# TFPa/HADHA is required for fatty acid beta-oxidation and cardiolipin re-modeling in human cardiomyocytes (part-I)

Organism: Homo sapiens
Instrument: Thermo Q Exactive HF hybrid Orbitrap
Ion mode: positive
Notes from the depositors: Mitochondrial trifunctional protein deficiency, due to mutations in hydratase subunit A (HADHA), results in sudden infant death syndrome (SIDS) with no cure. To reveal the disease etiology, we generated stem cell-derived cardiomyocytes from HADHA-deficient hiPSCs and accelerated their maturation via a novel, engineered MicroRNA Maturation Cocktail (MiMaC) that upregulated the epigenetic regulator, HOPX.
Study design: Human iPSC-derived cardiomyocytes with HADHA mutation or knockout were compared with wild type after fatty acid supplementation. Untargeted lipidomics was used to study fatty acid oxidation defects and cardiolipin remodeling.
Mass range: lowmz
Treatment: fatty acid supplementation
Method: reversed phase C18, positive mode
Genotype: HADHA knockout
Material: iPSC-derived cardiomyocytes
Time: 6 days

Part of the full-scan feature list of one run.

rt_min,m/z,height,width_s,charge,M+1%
1.26,281.2476,2.9e5,2,1,14
1.26,322.2718,2.8e5,2,1,15
1.26,299.2578,2.0e5,3,-,-
1.27,345.3483,5.1e5,2,1,17
1.27,420.3083,1.9e5,2,-,-
1.27,593.4522,1.9e5,3,-,-
1.28,474.3578,5.2e5,3,1,38
1.28,466.3528,2.1e5,3,1,19
1.30,385.3787,1.7e6,3,1,22
1.30,342.3114,1.7e6,3,1,11
1.30,156.1382,7.4e5,5,1,11
1.30,263.2368,6.9e5,3,1,27
1.30,399.3943,5.8e5,3,1,25
1.30,412.3420,5.3e5,3,1,27
1.30,336.2298,4.4e5,3,1,18
1.30,357.3219,4.1e5,3,1,24
1.30,371.3631,3.4e5,6,1,25
1.30,187.0574,3.0e5,28,1,12
1.30,356.3272,2.0e5,3,-,-
1.30,245.2264,2.0e5,2,-,-
1.30,617.5228,1.8e5,2,-,-
1.31,327.1523,3.6e5,2,-,-
1.31,308.2947,2.2e5,3,1,16
1.32,214.0738,2.1e5,12,-,-
1.32,478.3216,4.3e5,2,1,34
1.33,302.3051,5.9e5,3,1,20
1.35,518.3215,8.4e5,3,1,29
1.36,214.1052,2.8e5,15,-,-
1.36,466.3526,1.8e5,3,1,33
1.37,522.3552,1.1e6,3,1,29
1.38,454.2927,2.3e5,3,-,-
1.39,332.3310,1.2e6,2,1,26
1.39,330.3364,1.8e5,3,-,-
1.40,152.0472,4.0e5,107,-,-
1.43,446.3238,3.2e5,3,1,26
1.45,141.0003,2.3e6,68,-,-
1.45,216.0946,5.5e5,11,-,-
1.45,422.3243,5.0e5,3,1,32
1.45,278.2477,3.4e5,3,-,-
1.45,164.9299,2.4e5,13,-,-
1.46,214.0989,6.0e5,5,-,-
1.46,159.0302,4.2e5,11,-,-
1.46,220.9343,2.3e5,28,-,-
1.46,164.9204,2.0e5,17,-,-
1.47,417.3681,8.8e5,2,-,-
1.47,347.2902,1.8e5,2,-,-
1.48,172.1331,2.3e6,3,1,9
1.48,228.2321,2.2e6,3,1,13
1.48,153.0909,1.2e6,3,-,-
1.48,194.1152,8.2e5,2,-,-
1.48,374.3011,7.6e5,3,-,-
1.48,135.0804,6.6e5,3,-,-
1.48,152.1068,4.1e5,2,-,-
1.48,188.1279,3.8e5,3,-,-
1.48,155.1065,3.5e5,2,-,-
1.48,142.1226,3.5e5,2,-,-
1.48,431.3837,3.2e5,2,-,-
1.48,214.1798,2.6e5,3,-,-
1.48,312.2531,2.5e5,2,-,-
1.48,125.0961,2.5e5,2,-,-
1.48,368.2196,2.4e5,2,-,-
1.49,466.3502,7.3e5,3,1,25
1.49,474.3572,3.5e5,3,1,43
1.50,544.3370,2.1e5,2,-,-
1.50,412.3417,4.6e5,3,-,-
1.50,280.2634,2.2e5,4,-,-
1.52,360.2531,4.8e5,2,1,23
1.53,294.2427,5.5e5,3,1,20
1.53,480.3084,3.0e5,3,1,26
1.53,339.3003,2.6e5,2,-,-
1.53,284.3310,2.2e6,3,1,20
1.53,532.3368,2.1e5,3,-,-
1.54,480.3446,4.4e5,3,1,23
1.54,214.1052,2.3e5,6,-,-
1.56,256.2996,1.8e6,3,1,19
1.57,494.3836,4.6e5,2,1,32
1.57,330.2425,5.3e5,2,1,25
1.57,412.3417,4.7e5,2,1,29
1.58,374.3005,4.7e5,3,1,22
1.58,194.1156,4.1e5,2,-,-
1.58,270.3151,2.9e5,2,-,-
1.59,172.1330,2.5e6,3,1,12
1.59,352.2454,1.3e6,3,1,22
1.59,188.1279,1.1e6,2,-,-
1.59,170.1174,8.0e5,2,-,-
1.59,482.3593,4.4e5,3,-,-
1.59,417.3686,4.3e5,3,-,-
1.59,142.1226,2.7e5,3,-,-
1.60,438.2973,1.1e6,3,1,23
1.60,448.3395,8.7e5,3,1,37
1.60,851.7072,3.8e5,2,-,-
1.60,155.1065,3.6e5,3,-,-
1.60,153.0908,2.2e5,2,-,-
1.61,402.3575,2.5e5,2,-,-
1.61,304.2997,2.5e5,3,-,-
1.61,274.2738,1.9e5,10,-,-
1.63,476.3730,8.5e5,3,1,33
1.64,135.0837,1.9e5,9,-,-
1.64,254.2478,2.2e5,3,-,-
1.66,438.3574,3.9e5,3,1,35
1.67,326.3780,7.9e5,2,1,27
1.67,452.3638,3.0e5,3,-,-
1.68,414.3575,5.7e5,3,1,28
1.68,590.2958,5.8e5,3,1,29
1.68,127.5862,5.1e5,3,-,-
1.68,127.5893,3.3e5,3,-,-
1.68,600.3247,2.6e5,3,1,37
1.70,468.3683,4.4e5,3,1,29
1.70,346.2395,2.1e5,4,-,-
1.70,331.2168,2.1e5,2,-,-
1.71,395.3994,1.3e6,3,1,28
1.71,280.2635,3.8e5,5,1,20
1.73,259.1473,4.1e5,13,-,-
1.75,156.1131,7.6e5,60,-,-
1.75,464.3135,5.1e5,4,1,28
1.75,508.3760,2.1e5,3,1,32
1.76,330.3365,2.1e5,2,-,-
1.78,414.3576,1.1e6,3,1,31
1.79,156.1131,7.4e5,2,-,-
1.82,214.0739,2.9e5,45,-,-
1.83,200.0736,3.3e5,106,-,-
1.86,318.2192,5.6e5,4,1,26
1.86,364.2158,3.9e5,3,1,26
1.86,156.1382,2.5e5,3,-,-
1.86,367.3681,2.5e5,4,-,-
1.87,245.2262,1.6e6,3,1,17
1.87,297.2900,1.2e6,3,1,20
1.87,324.3008,6.2e5,4,1,25
1.87,224.2007,4.4e5,4,-,-
1.87,184.1696,4.1e5,3,-,-
1.87,210.1851,3.4e5,3,-,-
1.87,142.1226,2.6e5,3,-,-
1.87,182.1541,2.4e5,3,-,-
1.87,340.2954,2.4e5,4,-,-
1.87,581.5012,2.2e5,3,1,25
1.87,212.2010,2.1e5,2,-,-
1.87,381.3837,1.9e5,4,-,-
1.88,214.1017,7.0e5,54,-,-
1.88,170.1538,3.6e5,3,-,-
1.88,160.0227,3.1e5,2,-,-
1.88,135.0837,1.8e5,9,-,-
1.89,198.1766,2.2e5,11,-,-
1.89,156.1131,7.3e5,11,-,-
1.89,421.4153,2.6e5,2,-,-
1.91,194.1175,4.4e5,110,-,-
1.91,524.3710,1.9e5,4,1,38
1.92,135.0837,2.2e5,3,-,-
1.93,401.2661,1.2e6,3,1,27
1.95,463.1305,2.2e5,3,1,41
1.95,476.3729,1.9e5,5,1,48
1.95,228.1048,1.9e5,33,-,-
1.95,138.0913,1.8e5,49,-,-
1.97,324.3007,2.4e5,5,-,-
1.97,318.2193,2.2e5,4,-,-
1.98,302.2453,2.4e6,4,1,22
1.98,559.5195,1.8e5,2,1,43
1.99,377.2658,4.3e5,3,1,24
2.00,478.3889,2.8e5,4,1,34
2.00,288.9217,1.9e5,45,-,-
2.02,401.2660,3.7e5,3,1,32
2.02,268.2635,2.1e5,3,-,-
2.05,300.2896,2.5e5,3,1,9
2.07,407.2690,2.2e5,3,-,-
2.08,546.3530,3.6e5,3,1,28
2.08,282.2791,2.1e5,3,-,-
2.09,214.1086,2.0e5,3,-,-
2.10,156.1131,7.9e5,8,-,-
2.10,358.3680,2.4e5,2,1,29
2.11,377.2658,2.4e5,3,1,13
2.12,478.3890,9.1e5,3,1,35
2.12,135.0837,1.9e5,8,-,-
2.13,482.3240,1.3e6,3,1,25
2.13,504.3057,3.3e5,3,1,24
2.13,526.2877,2.2e5,3,1,35
2.13,242.1205,2.0e5,49,-,-
2.13,317.1147,1.9e5,18,-,-
2.17,135.0837,1.9e5,5,-,-
2.18,214.1053,3.1e5,7,-,-
2.19,198.1766,2.3e5,16,1,17
2.20,131.1626,7.1e5,3,-,-
2.20,146.0634,1.8e5,32,-,-
2.21,526.4314,2.7e5,3,1,27
2.21,278.8933,2.5e5,45,-,-
2.23,482.4050,5.1e5,3,1,24
2.24,438.3788,8.2e5,3,1,20
2.25,278.2454,2.0e6,3,1,17
2.25,410.2622,1.1e6,3,1,29
2.25,394.3526,8.2e5,3,1,25
2.25,387.2792,8.2e5,2,1,28
2.25,533.5016,3.0e5,2,1,27
2.25,316.2957,2.5e5,4,-,-
2.25,472.3995,9.6e5,3,1,32
2.25,297.2898,7.7e5,2,1,16
2.25,350.3264,6.3e5,3,1,17
2.25,301.3211,4.6e5,3,-,-
2.25,333.2996,2.4e5,2,-,-
2.25,435.3941,2.1e5,2,-,-
2.25,164.9205,1.9e5,44,-,-
2.27,312.3624,2.1e5,3,-,-
2.27,403.2819,1.8e5,3,-,-
